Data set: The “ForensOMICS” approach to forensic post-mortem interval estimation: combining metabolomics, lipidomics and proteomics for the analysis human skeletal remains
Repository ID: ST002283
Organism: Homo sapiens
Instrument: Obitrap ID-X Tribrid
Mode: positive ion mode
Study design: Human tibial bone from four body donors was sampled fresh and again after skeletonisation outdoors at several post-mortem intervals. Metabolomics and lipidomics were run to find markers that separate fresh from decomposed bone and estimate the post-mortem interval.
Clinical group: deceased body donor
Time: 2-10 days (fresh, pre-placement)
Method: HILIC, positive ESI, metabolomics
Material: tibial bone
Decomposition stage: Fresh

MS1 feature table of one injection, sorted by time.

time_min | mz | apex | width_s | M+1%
11.04 | 492.8152 | 1.3e5 | 4 | -
11.04 | 140.9952 | 1.2e5 | 5 | -
11.04 | 306.8918 | 1.0e5 | 5 | -
11.04 | 489.8053 | 8.8e4 | 4 | -
11.04 | 521.7710 | 8.2e4 | 3 | -
11.04 | 469.7990 | 7.1e4 | 4 | -
11.04 | 141.9829 | 5.9e4 | 3 | -
11.04 | 308.8870 | 5.2e4 | 3 | -
11.04 | 173.4607 | 4.7e4 | 5 | -
11.04 | 142.9907 | 4.1e4 | 5 | -
11.06 | 218.2220 | 4.6e4 | 6 | -
11.10 | 220.1497 | 8.0e4 | 5 | 55
11.11 | 365.1049 | 2.7e5 | 8 | -
11.11 | 163.0595 | 4.1e4 | 8 | -
11.15 | 125.9858 | 2.7e5 | 5 | -
11.15 | 433.0918 | 4.1e4 | 8 | -
11.15 | 366.1084 | 4.1e4 | 8 | -
11.16 | 343.8744 | 4.4e4 | 55 | -
11.17 | 325.1119 | 7.6e4 | 8 | 15
11.17 | 343.1227 | 7.5e4 | 8 | 15
11.19 | 259.1869 | 8.4e4 | 4 | -
11.21 | 125.9858 | 2.8e5 | 5 | -
11.22 | 173.4610 | 4.4e4 | 5 | -
11.25 | 188.1500 | 2.3e5 | 5 | 10
11.29 | 125.9858 | 3.0e5 | 6 | -
11.30 | 118.0858 | 2.7e5 | 14 | -
11.40 | 130.1586 | 3.0e5 | 21 | -
11.48 | 125.9858 | 3.1e5 | 4 | -
11.56 | 125.9858 | 3.4e5 | 4 | -
11.56 | 184.9849 | 1.8e5 | 4 | -
11.56 | 303.8828 | 1.5e5 | 3 | -
11.56 | 143.9963 | 8.7e4 | 53 | -
11.56 | 521.7710 | 7.6e4 | 4 | -
11.56 | 140.9952 | 6.9e4 | 3 | -
11.56 | 143.9585 | 6.6e4 | 4 | -
11.56 | 186.9804 | 6.0e4 | 5 | -
11.56 | 161.9690 | 5.3e4 | 4 | -
11.56 | 141.9829 | 4.1e4 | 4 | -
11.66 | 288.9209 | 2.5e5 | 69 | -
11.66 | 220.9338 | 1.6e5 | 72 | -
11.66 | 226.9507 | 1.4e5 | 51 | -
11.66 | 152.9466 | 8.5e4 | 61 | -
11.66 | 356.9086 | 7.9e4 | 52 | -
11.66 | 350.8916 | 7.2e4 | 60 | -
11.66 | 424.8961 | 5.6e4 | 14 | -
11.66 | 158.9635 | 5.4e4 | 47 | -
11.68 | 494.8103 | 3.7e5 | 2 | -
11.68 | 184.9850 | 1.5e5 | 2 | -
11.68 | 303.8828 | 1.4e5 | 2 | -
11.69 | 130.1585 | 3.4e5 | 122 | -
11.69 | 118.0858 | 2.8e5 | 14 | -
11.73 | 494.8103 | 3.7e5 | 2 | -
11.73 | 471.7943 | 2.3e5 | 5 | -
11.73 | 303.8827 | 1.2e5 | 2 | -
11.81 | 202.2271 | 3.6e5 | 6 | 13
11.81 | 118.0858 | 3.0e5 | 6 | -
11.81 | 835.5831 | 4.8e4 | 8 | 38
11.84 | 118.0858 | 2.7e5 | 6 | -
11.84 | 494.8101 | 1.4e5 | 2 | -
11.84 | 471.7945 | 6.9e4 | 3 | -
11.92 | 174.1343 | 1.3e5 | 5 | -
12.16 | 156.0762 | 5.5e4 | 13 | -
12.19 | 418.8791 | 4.4e4 | 51 | -
12.19 | 548.3916 | 4.0e4 | 8 | 98
12.19 | 572.4300 | 4.0e4 | 3 | -
12.26 | 362.8649 | 4.2e4 | 42 | -
12.29 | 282.9041 | 5.0e4 | 55 | -
12.40 | 164.9199 | 1.0e5 | 54 | -
12.40 | 226.8901 | 5.9e4 | 26 | -
12.40 | 294.8773 | 5.2e4 | 36 | -
12.44 | 287.8599 | 4.5e4 | 16 | -
12.45 | 303.8826 | 6.8e4 | 15 | -
12.45 | 140.9952 | 4.3e4 | 13 | -
12.49 | 184.9849 | 1.1e5 | 13 | -
12.49 | 144.9563 | 1.1e5 | 8 | -
12.51 | 162.9668 | 4.2e4 | 8 | -
12.52 | 185.9827 | 1.2e5 | 7 | -
12.53 | 139.9873 | 6.3e4 | 15 | -
12.53 | 143.9585 | 5.3e4 | 13 | -
12.53 | 186.9803 | 5.2e4 | 14 | -
12.53 | 464.3721 | 4.0e4 | 11 | -
12.60 | 252.9762 | 9.0e4 | 6 | -
12.60 | 236.9466 | 4.7e4 | 15 | -
12.61 | 366.9090 | 1.3e5 | 9 | -
12.61 | 363.0148 | 4.9e4 | 4 | -
12.62 | 381.8735 | 1.3e5 | 8 | -
12.62 | 481.9021 | 6.8e4 | 7 | -
12.62 | 482.9637 | 5.3e4 | 6 | -
12.62 | 137.9826 | 5.0e4 | 7 | -
12.62 | 501.8221 | 4.8e4 | 9 | -
12.62 | 712.9506 | 4.5e4 | 4 | -
12.62 | 283.9056 | 4.5e4 | 11 | -
12.62 | 496.8668 | 4.4e4 | 7 | -
12.62 | 827.9444 | 4.1e4 | 4 | -
12.62 | 487.9191 | 4.1e4 | 7 | -
12.63 | 386.8288 | 5.7e4 | 12 | -
12.63 | 597.9569 | 4.6e4 | 6 | -
12.63 | 601.8509 | 4.2e4 | 8 | -
12.63 | 230.9943 | 4.0e4 | 6 | -
12.64 | 292.9410 | 7.5e4 | 14 | -
